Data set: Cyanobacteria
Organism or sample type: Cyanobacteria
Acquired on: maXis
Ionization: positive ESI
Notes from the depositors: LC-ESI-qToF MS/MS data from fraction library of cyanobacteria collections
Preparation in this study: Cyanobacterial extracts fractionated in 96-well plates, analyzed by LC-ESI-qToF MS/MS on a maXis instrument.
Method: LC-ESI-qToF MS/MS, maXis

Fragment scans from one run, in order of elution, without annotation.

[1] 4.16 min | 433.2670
MZ=93.0697, intensity=58
MZ=103.0593, intensity=65
MZ=117.8807, intensity=62
MZ=136.0481, intensity=57
MZ=141.0663, intensity=63
MZ=181.0923, intensity=62
MZ=183.1444, intensity=68
MZ=191.0648, intensity=71
MZ=193.0219, intensity=62
MZ=195.0997, intensity=57
MZ=197.1166, intensity=73
MZ=197.1613, intensity=60
MZ=202.0936, intensity=66
MZ=241.1430, intensity=57
MZ=279.1222, intensity=90
MZ=289.2209, intensity=58
MZ=298.0643, intensity=60
MZ=313.0583, intensity=74
MZ=335.1820, intensity=79
MZ=335.8232, intensity=61
MZ=336.2120, intensity=64
MZ=355.1875, intensity=100
MZ=356.8710, intensity=59
MZ=359.2135, intensity=61
MZ=369.2030, intensity=63
MZ=408.1792, intensity=61
MZ=416.2448, intensity=61
MZ=431.2960, intensity=74

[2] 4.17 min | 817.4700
MZ=193.0800, intensity=4
MZ=237.1602, intensity=4
MZ=314.8392, intensity=5
MZ=326.1446, intensity=4
MZ=337.1924, intensity=4
MZ=367.1941, intensity=4
MZ=384.0812, intensity=5
MZ=399.2096, intensity=8
MZ=401.1941, intensity=5
MZ=403.1798, intensity=6
MZ=403.2491, intensity=28
MZ=404.2531, intensity=14
MZ=405.2615, intensity=27
MZ=406.2557, intensity=4
MZ=407.2367, intensity=9
MZ=411.1562, intensity=4
MZ=415.2100, intensity=4
MZ=417.2135, intensity=6
MZ=421.2652, intensity=5
MZ=423.2373, intensity=9
MZ=433.1802, intensity=4
MZ=433.2500, intensity=8
MZ=435.2706, intensity=9
MZ=437.1918, intensity=100
MZ=438.1943, intensity=29
MZ=439.2044, intensity=8
MZ=460.2982, intensity=4
MZ=654.9931, intensity=4

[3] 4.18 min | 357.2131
MZ=107.0823, intensity=44
MZ=133.0997, intensity=19
MZ=139.0030, intensity=25
MZ=139.0702, intensity=19
MZ=161.0911, intensity=31
MZ=165.0893, intensity=18
MZ=167.0720, intensity=20
MZ=194.1489, intensity=18
MZ=209.1069, intensity=21
MZ=211.0727, intensity=18
MZ=219.0889, intensity=19
MZ=235.0922, intensity=19
MZ=247.0948, intensity=18
MZ=251.1189, intensity=22
MZ=263.2015, intensity=40
MZ=269.1507, intensity=17
MZ=277.1579, intensity=20
MZ=293.1809, intensity=18
MZ=294.3305, intensity=19
MZ=296.1739, intensity=22
MZ=307.1877, intensity=94
MZ=309.1089, intensity=17
MZ=317.9297, intensity=17
MZ=339.1848, intensity=67
MZ=339.2151, intensity=19
MZ=341.1914, intensity=20
MZ=355.1886, intensity=100
MZ=355.2797, intensity=41

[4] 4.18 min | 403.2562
MZ=95.0850, intensity=43
MZ=155.0730, intensity=41
MZ=158.0290, intensity=35
MZ=165.0739, intensity=36
MZ=169.0536, intensity=33
MZ=174.1139, intensity=35
MZ=203.1798, intensity=36
MZ=211.1045, intensity=38
MZ=212.1585, intensity=34
MZ=247.0479, intensity=37
MZ=257.0866, intensity=36
MZ=261.0751, intensity=32
MZ=282.1596, intensity=38
MZ=284.0114, intensity=33
MZ=292.1560, intensity=34
MZ=326.1732, intensity=40
MZ=335.2179, intensity=34
MZ=341.6842, intensity=37
MZ=352.2144, intensity=35
MZ=358.1729, intensity=34
MZ=362.1693, intensity=43
MZ=362.2678, intensity=32
MZ=363.1755, intensity=33
MZ=364.8559, intensity=40
MZ=387.2745, intensity=36
MZ=392.7301, intensity=36
MZ=397.0649, intensity=34
MZ=401.2295, intensity=100

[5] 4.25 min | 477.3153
MZ=62.0777, intensity=79
MZ=159.0819, intensity=65
MZ=166.1885, intensity=92
MZ=167.0672, intensity=67
MZ=173.0810, intensity=77
MZ=213.1370, intensity=69
MZ=247.1235, intensity=69
MZ=292.0988, intensity=67
MZ=303.1790, intensity=100
MZ=306.1492, intensity=75
MZ=311.1303, intensity=73
MZ=325.2255, intensity=65
MZ=327.1451, intensity=80
MZ=344.0213, intensity=83
MZ=345.9770, intensity=71
MZ=347.1738, intensity=71
MZ=349.2648, intensity=75
MZ=350.1394, intensity=75
MZ=352.0526, intensity=87
MZ=390.1691, intensity=73
MZ=399.1545, intensity=67
MZ=403.2448, intensity=92
MZ=408.9965, intensity=76
MZ=419.1294, intensity=67
MZ=434.7231, intensity=76
MZ=437.7328, intensity=69
MZ=440.3059, intensity=68
MZ=441.6768, intensity=73

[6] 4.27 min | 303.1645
MZ=109.0999, intensity=43
MZ=120.9955, intensity=59
MZ=130.0724, intensity=39
MZ=134.9546, intensity=42
MZ=159.0792, intensity=39
MZ=161.0913, intensity=51
MZ=162.0425, intensity=52
MZ=165.0920, intensity=49
MZ=169.1288, intensity=43
MZ=170.1086, intensity=51
MZ=187.1117, intensity=39
MZ=187.1443, intensity=38
MZ=195.1154, intensity=43
MZ=199.1478, intensity=46
MZ=203.1051, intensity=64
MZ=212.9159, intensity=38
MZ=225.0195, intensity=40
MZ=227.1443, intensity=39
MZ=251.1411, intensity=60
MZ=253.1132, intensity=38
MZ=257.1921, intensity=45
MZ=261.1428, intensity=40
MZ=283.1268, intensity=53
MZ=285.1814, intensity=53
MZ=287.1632, intensity=44
MZ=301.0385, intensity=42
MZ=301.1650, intensity=100
MZ=301.2152, intensity=62

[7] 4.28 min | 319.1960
MZ=107.0474, intensity=40
MZ=110.1042, intensity=32
MZ=128.0616, intensity=58
MZ=131.0858, intensity=29
MZ=133.1023, intensity=29
MZ=135.0842, intensity=30
MZ=141.0663, intensity=38
MZ=145.0643, intensity=32
MZ=171.1155, intensity=49
MZ=187.1743, intensity=38
MZ=191.1104, intensity=30
MZ=191.1398, intensity=32
MZ=213.1208, intensity=29
MZ=215.1405, intensity=54
MZ=217.1303, intensity=30
MZ=218.1580, intensity=29
MZ=219.1351, intensity=48
MZ=221.1520, intensity=29
MZ=241.1060, intensity=30
MZ=245.1447, intensity=58
MZ=281.1862, intensity=32
MZ=293.1436, intensity=38
MZ=295.1237, intensity=34
MZ=299.1976, intensity=100
MZ=300.2047, intensity=31
MZ=301.2149, intensity=66
MZ=303.2232, intensity=50
MZ=317.2085, intensity=96

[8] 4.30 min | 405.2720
MZ=121.0261, intensity=6
MZ=135.0780, intensity=6
MZ=137.0739, intensity=6
MZ=144.0916, intensity=6
MZ=177.0175, intensity=6
MZ=198.1350, intensity=7
MZ=221.1354, intensity=7
MZ=229.0892, intensity=6
MZ=240.1119, intensity=6
MZ=249.1893, intensity=6
MZ=261.0849, intensity=6
MZ=265.0977, intensity=6
MZ=266.0480, intensity=7
MZ=277.1827, intensity=10
MZ=277.2599, intensity=6
MZ=281.1109, intensity=6
MZ=282.1263, intensity=6
MZ=304.1427, intensity=7
MZ=305.2440, intensity=10
MZ=315.6591, intensity=6
MZ=333.2425, intensity=17
MZ=335.0860, intensity=7
MZ=346.1505, intensity=6
MZ=352.6537, intensity=7
MZ=359.1607, intensity=9
MZ=395.1914, intensity=7
MZ=395.2378, intensity=6
MZ=403.2442, intensity=100

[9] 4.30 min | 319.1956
MZ=121.0894, intensity=29
MZ=143.0804, intensity=34
MZ=145.0967, intensity=76
MZ=145.1177, intensity=30
MZ=147.0773, intensity=26
MZ=149.0893, intensity=26
MZ=151.1059, intensity=26
MZ=157.0972, intensity=36
MZ=159.1147, intensity=28
MZ=167.0779, intensity=30
MZ=171.1147, intensity=47
MZ=174.0851, intensity=26
MZ=179.0891, intensity=27
MZ=184.1207, intensity=34
MZ=187.1452, intensity=43
MZ=201.1610, intensity=45
MZ=229.1183, intensity=29
MZ=231.1423, intensity=28
MZ=239.1783, intensity=42
MZ=247.1274, intensity=30
MZ=281.1850, intensity=27
MZ=299.1995, intensity=100
MZ=300.2207, intensity=32
MZ=301.2119, intensity=42
MZ=303.2097, intensity=27
MZ=316.1807, intensity=28
MZ=316.2145, intensity=27
MZ=317.2093, intensity=60

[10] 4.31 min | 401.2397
MZ=131.0936, intensity=50
MZ=147.0815, intensity=52
MZ=153.0605, intensity=51
MZ=161.1317, intensity=56
MZ=164.1139, intensity=53
MZ=167.0695, intensity=46
MZ=169.0537, intensity=51
MZ=216.1079, intensity=66
MZ=217.1654, intensity=64
MZ=233.1528, intensity=54
MZ=234.1177, intensity=55
MZ=241.1925, intensity=46
MZ=251.2074, intensity=61
MZ=258.1058, intensity=45
MZ=262.1150, intensity=59
MZ=263.1246, intensity=50
MZ=269.1867, intensity=46
MZ=277.1777, intensity=82
MZ=278.1256, intensity=63
MZ=278.1953, intensity=52
MZ=281.0609, intensity=47
MZ=315.1960, intensity=45
MZ=333.1914, intensity=54
MZ=356.2434, intensity=45
MZ=364.1607, intensity=50
MZ=383.1652, intensity=55
MZ=398.1883, intensity=48
MZ=399.2123, intensity=100

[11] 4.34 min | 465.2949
MZ=108.0898, intensity=49
MZ=123.1130, intensity=58
MZ=145.0921, intensity=43
MZ=177.1235, intensity=46
MZ=199.0663, intensity=44
MZ=205.0983, intensity=55
MZ=217.0628, intensity=69
MZ=218.0874, intensity=51
MZ=220.1232, intensity=49
MZ=225.0404, intensity=51
MZ=247.0700, intensity=45
MZ=249.0528, intensity=58
MZ=256.1558, intensity=48
MZ=263.0633, intensity=53
MZ=263.0996, intensity=60
MZ=279.1822, intensity=45
MZ=281.1094, intensity=100
MZ=307.1945, intensity=50
MZ=325.2072, intensity=51
MZ=328.1534, intensity=50
MZ=336.1663, intensity=44
MZ=366.2642, intensity=49
MZ=379.1468, intensity=55
MZ=389.2396, intensity=45
MZ=419.2145, intensity=47
MZ=423.1726, intensity=56
MZ=447.2715, intensity=47
MZ=463.2575, intensity=77

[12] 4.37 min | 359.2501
MZ=195.0849, intensity=4
MZ=285.1870, intensity=4
MZ=357.2036, intensity=100

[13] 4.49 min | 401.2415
MZ=95.0813, intensity=51
MZ=148.9947, intensity=51
MZ=151.1158, intensity=58
MZ=161.0231, intensity=57
MZ=165.1279, intensity=64
MZ=183.0664, intensity=54
MZ=191.1794, intensity=66
MZ=201.1216, intensity=62
MZ=209.0451, intensity=53
MZ=215.0472, intensity=61
MZ=241.1649, intensity=66
MZ=273.2251, intensity=52
MZ=289.0722, intensity=60
MZ=291.1808, intensity=53
MZ=294.1056, intensity=66
MZ=301.1064, intensity=57
MZ=301.2204, intensity=57
MZ=305.1330, intensity=58
MZ=306.1247, intensity=59
MZ=322.0494, intensity=64
MZ=339.1215, intensity=57
MZ=339.6678, intensity=52
MZ=344.9668, intensity=60
MZ=363.1476, intensity=64
MZ=369.1956, intensity=54
MZ=384.2454, intensity=57
MZ=393.7410, intensity=52
MZ=399.2069, intensity=100

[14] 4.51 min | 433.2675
MZ=105.0714, intensity=58
MZ=148.0801, intensity=47
MZ=151.0668, intensity=46
MZ=154.1253, intensity=47
MZ=155.0682, intensity=47
MZ=160.0446, intensity=47
MZ=161.1367, intensity=58
MZ=171.1147, intensity=46
MZ=179.0039, intensity=47
MZ=191.1050, intensity=50
MZ=199.1422, intensity=46
MZ=229.0652, intensity=53
MZ=270.1477, intensity=50
MZ=272.9947, intensity=49
MZ=293.1130, intensity=46
MZ=306.0897, intensity=46
MZ=323.1538, intensity=48
MZ=335.1782, intensity=63
MZ=358.2011, intensity=74
MZ=359.2136, intensity=53
MZ=368.1865, intensity=47
MZ=378.2063, intensity=57
MZ=382.3709, intensity=55
MZ=386.6953, intensity=55
MZ=387.6940, intensity=47
MZ=393.7210, intensity=53
MZ=430.2489, intensity=85
MZ=431.2378, intensity=100

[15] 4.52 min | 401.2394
MZ=116.9641, intensity=33
MZ=157.0673, intensity=31
MZ=164.0732, intensity=33
MZ=167.1390, intensity=33
MZ=174.0957, intensity=31
MZ=209.1198, intensity=35
MZ=211.1539, intensity=31
MZ=213.0844, intensity=39
MZ=253.1069, intensity=41
MZ=263.1763, intensity=31
MZ=265.1172, intensity=34
MZ=278.1967, intensity=41
MZ=301.2155, intensity=63
MZ=302.8703, intensity=37
MZ=305.1294, intensity=39
MZ=329.2432, intensity=47
MZ=329.2902, intensity=35
MZ=334.1986, intensity=31
MZ=336.9988, intensity=32
MZ=341.1953, intensity=34
MZ=347.1845, intensity=34
MZ=350.0869, intensity=32
MZ=360.1762, intensity=30
MZ=365.1794, intensity=31
MZ=384.2062, intensity=30
MZ=393.7250, intensity=44
MZ=394.7485, intensity=34
MZ=399.2090, intensity=100

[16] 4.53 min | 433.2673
MZ=129.0665, intensity=36
MZ=138.0614, intensity=30
MZ=139.0783, intensity=42
MZ=151.0498, intensity=35
MZ=157.0960, intensity=29
MZ=163.0475, intensity=34
MZ=163.1110, intensity=29
MZ=179.1025, intensity=35
MZ=185.1323, intensity=30
MZ=212.0979, intensity=33
MZ=225.0674, intensity=34
MZ=247.1296, intensity=43
MZ=277.1740, intensity=31
MZ=286.1491, intensity=35
MZ=293.1847, intensity=36
MZ=323.1290, intensity=32
MZ=324.1028, intensity=39
MZ=330.1649, intensity=40
MZ=336.1336, intensity=29
MZ=343.2094, intensity=47
MZ=371.7470, intensity=33
MZ=372.2422, intensity=36
MZ=378.2219, intensity=30
MZ=380.1481, intensity=40
MZ=387.1967, intensity=34
MZ=430.2680, intensity=42
MZ=431.2325, intensity=100
MZ=431.2602, intensity=81

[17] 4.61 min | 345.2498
MZ=121.0588, intensity=47
MZ=123.0774, intensity=53
MZ=130.0925, intensity=71
MZ=155.0827, intensity=77
MZ=155.1001, intensity=93
MZ=159.1115, intensity=72
MZ=163.1055, intensity=57
MZ=164.1085, intensity=48
MZ=175.1315, intensity=56
MZ=179.0302, intensity=47
MZ=187.1467, intensity=46
MZ=193.0548, intensity=54
MZ=217.1533, intensity=53
MZ=221.1338, intensity=69
MZ=233.1008, intensity=47
MZ=236.9177, intensity=51
MZ=238.1048, intensity=70
MZ=241.1890, intensity=50
MZ=259.1231, intensity=55
MZ=259.2099, intensity=58
MZ=277.1804, intensity=100
MZ=280.0569, intensity=62
MZ=280.1269, intensity=64
MZ=289.1730, intensity=57
MZ=308.1714, intensity=52
MZ=327.2169, intensity=58
MZ=329.2419, intensity=87
MZ=345.2455, intensity=57

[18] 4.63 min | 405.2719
MZ=133.0974, intensity=15
MZ=137.0648, intensity=15
MZ=191.1103, intensity=15
MZ=202.0171, intensity=17
MZ=207.0811, intensity=15
MZ=220.0698, intensity=14
MZ=221.0897, intensity=17
MZ=222.1089, intensity=15
MZ=247.1284, intensity=19
MZ=276.1473, intensity=15
MZ=277.1736, intensity=15
MZ=289.2274, intensity=14
MZ=290.0912, intensity=15
MZ=306.1312, intensity=14
MZ=322.1989, intensity=15
MZ=328.1279, intensity=15
MZ=331.2612, intensity=14
MZ=333.1366, intensity=15
MZ=338.1870, intensity=16
MZ=346.9617, intensity=14
MZ=365.1601, intensity=14
MZ=373.1792, intensity=14
MZ=373.2100, intensity=17
MZ=385.1271, intensity=14
MZ=391.2011, intensity=18
MZ=401.1883, intensity=24
MZ=403.1877, intensity=16
MZ=403.2453, intensity=100

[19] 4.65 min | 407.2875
MZ=69.9130, intensity=4
MZ=119.0853, intensity=4
MZ=133.1069, intensity=4
MZ=138.1012, intensity=4
MZ=151.1133, intensity=4
MZ=155.0880, intensity=4
MZ=189.1729, intensity=4
MZ=197.1111, intensity=4
MZ=212.9247, intensity=4
MZ=219.1380, intensity=5
MZ=220.1203, intensity=5
MZ=251.2043, intensity=4
MZ=259.0468, intensity=4
MZ=265.1917, intensity=5
MZ=293.1743, intensity=4
MZ=323.8591, intensity=4
MZ=326.1052, intensity=5
MZ=331.1746, intensity=4
MZ=338.8575, intensity=5
MZ=361.0644, intensity=4
MZ=367.0303, intensity=5
MZ=367.7284, intensity=4
MZ=368.1674, intensity=5
MZ=378.2682, intensity=4
MZ=383.1743, intensity=5
MZ=384.1750, intensity=4
MZ=404.2432, intensity=5
MZ=405.2599, intensity=100

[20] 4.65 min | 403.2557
MZ=149.0967, intensity=50
MZ=159.1169, intensity=36
MZ=178.7961, intensity=41
MZ=179.1078, intensity=38
MZ=183.1337, intensity=42
MZ=187.1471, intensity=35
MZ=189.0059, intensity=48
MZ=200.1715, intensity=38
MZ=225.1002, intensity=38
MZ=226.0897, intensity=36
MZ=238.1360, intensity=36
MZ=262.1505, intensity=36
MZ=277.0711, intensity=35
MZ=279.0891, intensity=47
MZ=279.1423, intensity=37
MZ=282.1532, intensity=36
MZ=290.0780, intensity=37
MZ=325.1642, intensity=35
MZ=325.2037, intensity=39
MZ=337.1675, intensity=52
MZ=341.1292, intensity=35
MZ=346.1850, intensity=40
MZ=353.1510, intensity=42
MZ=371.2225, intensity=39
MZ=374.1915, intensity=42
MZ=382.2270, intensity=38
MZ=401.1957, intensity=43
MZ=401.2311, intensity=100

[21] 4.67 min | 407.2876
MZ=121.0612, intensity=7
MZ=163.0474, intensity=5
MZ=164.0808, intensity=5
MZ=185.0889, intensity=5
MZ=191.1050, intensity=6
MZ=191.1407, intensity=6
MZ=194.0853, intensity=6
MZ=195.1024, intensity=6
MZ=203.1476, intensity=6
MZ=213.1367, intensity=7
MZ=222.1121, intensity=6
MZ=243.1252, intensity=5
MZ=262.1752, intensity=10
MZ=263.1731, intensity=5
MZ=274.1271, intensity=5
MZ=279.0159, intensity=6
MZ=289.2148, intensity=5
MZ=296.0816, intensity=5
MZ=302.1572, intensity=6
MZ=335.1401, intensity=7
MZ=341.1880, intensity=5
MZ=343.2318, intensity=6
MZ=349.1454, intensity=5
MZ=359.1985, intensity=5
MZ=383.1770, intensity=5
MZ=401.1828, intensity=8
MZ=404.2463, intensity=8
MZ=405.2598, intensity=100

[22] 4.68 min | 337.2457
MZ=107.0453, intensity=14
MZ=109.0958, intensity=21
MZ=119.0862, intensity=26
MZ=125.0586, intensity=22
MZ=133.1006, intensity=16
MZ=135.0749, intensity=21
MZ=137.0553, intensity=32
MZ=145.1007, intensity=16
MZ=149.0945, intensity=24
MZ=157.1019, intensity=15
MZ=159.1179, intensity=26
MZ=161.0969, intensity=18
MZ=163.1465, intensity=25
MZ=167.1416, intensity=17
MZ=169.1055, intensity=16
MZ=183.1214, intensity=24
MZ=185.1295, intensity=23
MZ=204.1901, intensity=15
MZ=235.1651, intensity=19
MZ=237.1634, intensity=15
MZ=245.1685, intensity=15
MZ=299.1998, intensity=35
MZ=301.2152, intensity=20
MZ=302.3440, intensity=15
MZ=317.2041, intensity=25
MZ=319.2251, intensity=58
MZ=335.1846, intensity=84
MZ=335.2191, intensity=100

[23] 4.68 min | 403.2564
MZ=136.0459, intensity=22
MZ=137.0599, intensity=22
MZ=151.0032, intensity=18
MZ=161.1620, intensity=19
MZ=165.0843, intensity=22
MZ=168.1054, intensity=23
MZ=175.0713, intensity=22
MZ=179.1108, intensity=18
MZ=183.0986, intensity=19
MZ=185.1295, intensity=19
MZ=217.1538, intensity=19
MZ=229.1284, intensity=21
MZ=262.1795, intensity=22
MZ=272.8730, intensity=21
MZ=277.1746, intensity=19
MZ=287.1835, intensity=20
MZ=292.9154, intensity=18
MZ=323.2004, intensity=20
MZ=329.2468, intensity=19
MZ=337.2108, intensity=19
MZ=341.1659, intensity=22
MZ=350.0981, intensity=19
MZ=365.1673, intensity=20
MZ=376.0997, intensity=19
MZ=378.2024, intensity=21
MZ=383.3172, intensity=19
MZ=401.1900, intensity=21
MZ=401.2303, intensity=100

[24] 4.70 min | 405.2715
MZ=135.1142, intensity=22
MZ=155.1053, intensity=24
MZ=165.0919, intensity=22
MZ=181.0896, intensity=23
MZ=194.0298, intensity=22
MZ=212.0484, intensity=22
MZ=216.1108, intensity=29
MZ=218.1462, intensity=22
MZ=218.9524, intensity=25
MZ=227.1443, intensity=21
MZ=229.1103, intensity=28
MZ=233.1164, intensity=22
MZ=237.0450, intensity=23
MZ=277.1762, intensity=34
MZ=304.0386, intensity=23
MZ=328.0525, intensity=21
MZ=350.0347, intensity=24
MZ=350.1949, intensity=26
MZ=350.2805, intensity=20
MZ=363.2195, intensity=22
MZ=365.1654, intensity=34
MZ=370.1559, intensity=25
MZ=371.1733, intensity=33
MZ=383.1712, intensity=49
MZ=385.1313, intensity=23
MZ=399.8343, intensity=24
MZ=401.1816, intensity=29
MZ=403.2424, intensity=100

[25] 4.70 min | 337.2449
MZ=73.9008, intensity=21
MZ=93.0697, intensity=39
MZ=107.0491, intensity=22
MZ=129.0682, intensity=51
MZ=131.0867, intensity=26
MZ=141.0474, intensity=22
MZ=145.1016, intensity=25
MZ=149.0951, intensity=32
MZ=155.1043, intensity=33
MZ=157.1072, intensity=36
MZ=159.1168, intensity=22
MZ=161.0965, intensity=38
MZ=173.1358, intensity=22
MZ=179.1400, intensity=20
MZ=187.1416, intensity=25
MZ=189.0929, intensity=44
MZ=191.1501, intensity=26
MZ=205.1194, intensity=21
MZ=215.1405, intensity=23
MZ=232.1389, intensity=22
MZ=235.0928, intensity=21
MZ=241.1925, intensity=22
MZ=303.2098, intensity=21
MZ=309.1371, intensity=20
MZ=319.2223, intensity=38
MZ=320.2274, intensity=23
MZ=335.1809, intensity=85
MZ=335.2162, intensity=100

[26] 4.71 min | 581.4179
MZ=119.0787, intensity=83
MZ=133.0952, intensity=83
MZ=160.0622, intensity=90
MZ=163.1058, intensity=85
MZ=171.0783, intensity=88
MZ=175.0713, intensity=97
MZ=201.0933, intensity=80
MZ=231.1181, intensity=85
MZ=283.1268, intensity=97
MZ=321.1354, intensity=83
MZ=325.0995, intensity=100
MZ=325.1282, intensity=85
MZ=334.1258, intensity=81
MZ=337.1595, intensity=86
MZ=357.2057, intensity=88
MZ=358.1844, intensity=91
MZ=364.1912, intensity=83
MZ=386.2570, intensity=88
MZ=387.1512, intensity=90
MZ=413.2131, intensity=83
MZ=419.1819, intensity=85
MZ=439.9796, intensity=100
MZ=460.2385, intensity=88
MZ=461.2895, intensity=81
MZ=463.2065, intensity=95
MZ=535.2594, intensity=83
MZ=579.2748, intensity=95
MZ=579.3732, intensity=83

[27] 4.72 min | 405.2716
MZ=178.9747, intensity=21
MZ=191.1022, intensity=39
MZ=195.1098, intensity=23
MZ=204.8761, intensity=26
MZ=234.1874, intensity=23
MZ=277.1780, intensity=63
MZ=291.1638, intensity=22
MZ=293.1335, intensity=30
MZ=295.1936, intensity=22
MZ=319.6784, intensity=25
MZ=333.1359, intensity=38
MZ=341.6514, intensity=23
MZ=345.2107, intensity=23
MZ=347.1883, intensity=28
MZ=352.1457, intensity=23
MZ=364.1989, intensity=26
MZ=365.1669, intensity=28
MZ=366.6949, intensity=26
MZ=368.1499, intensity=22
MZ=369.1496, intensity=44
MZ=369.2032, intensity=22
MZ=374.1761, intensity=22
MZ=375.1624, intensity=22
MZ=383.1721, intensity=57
MZ=385.2330, intensity=26
MZ=393.2158, intensity=22
MZ=401.1894, intensity=23
MZ=403.2440, intensity=100

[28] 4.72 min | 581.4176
MZ=177.0838, intensity=73
MZ=197.1306, intensity=100
MZ=211.0874, intensity=92
MZ=216.0407, intensity=76
MZ=248.1568, intensity=73
MZ=261.1075, intensity=77
MZ=262.9052, intensity=73
MZ=287.0588, intensity=80
MZ=309.1897, intensity=71
MZ=312.1576, intensity=71
MZ=313.1430, intensity=100
MZ=323.2255, intensity=92
MZ=337.1012, intensity=82
MZ=354.1392, intensity=71
MZ=358.1466, intensity=82
MZ=366.1691, intensity=76
MZ=368.1675, intensity=77
MZ=389.7149, intensity=71
MZ=403.1951, intensity=89
MZ=405.2493, intensity=73
MZ=413.8122, intensity=74
MZ=417.2716, intensity=86
MZ=425.2183, intensity=85
MZ=440.1677, intensity=79
MZ=477.3156, intensity=82
MZ=479.3180, intensity=79
MZ=501.2415, intensity=83
MZ=561.3195, intensity=71

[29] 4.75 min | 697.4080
MZ=163.0805, intensity=13
MZ=208.1339, intensity=13
MZ=249.1581, intensity=11
MZ=277.0746, intensity=11
MZ=277.1818, intensity=11
MZ=327.2133, intensity=11
MZ=349.1978, intensity=37
MZ=350.2011, intensity=23
MZ=359.2157, intensity=32
MZ=361.2121, intensity=13
MZ=371.1776, intensity=100
MZ=371.2483, intensity=11
MZ=372.1838, intensity=52
MZ=373.2106, intensity=14
MZ=383.1966, intensity=11
MZ=401.2238, intensity=16
MZ=403.2765, intensity=11
MZ=416.2817, intensity=11
MZ=427.2812, intensity=11
MZ=451.7344, intensity=12
MZ=514.2565, intensity=12
MZ=532.3173, intensity=13
MZ=596.7519, intensity=14
MZ=668.2736, intensity=11
MZ=677.3869, intensity=17
MZ=678.3723, intensity=11
MZ=692.3500, intensity=11
MZ=695.3696, intensity=14

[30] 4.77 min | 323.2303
MZ=119.0882, intensity=18
MZ=139.1464, intensity=15
MZ=145.0993, intensity=18
MZ=151.0987, intensity=17
MZ=152.1526, intensity=18
MZ=167.1031, intensity=30
MZ=169.0901, intensity=16
MZ=170.1062, intensity=17
MZ=171.0966, intensity=16
MZ=207.1702, intensity=17
MZ=211.1049, intensity=16
MZ=237.0746, intensity=15
MZ=241.1186, intensity=19
MZ=241.1649, intensity=19
MZ=258.9285, intensity=16
MZ=263.1248, intensity=23
MZ=266.1489, intensity=15
MZ=275.0343, intensity=16
MZ=276.1345, intensity=17
MZ=277.1827, intensity=51
MZ=280.1143, intensity=18
MZ=285.2778, intensity=18
MZ=289.2212, intensity=18
MZ=303.2932, intensity=18
MZ=305.2104, intensity=100
MZ=306.2118, intensity=25
MZ=309.0954, intensity=16
MZ=321.2023, intensity=18
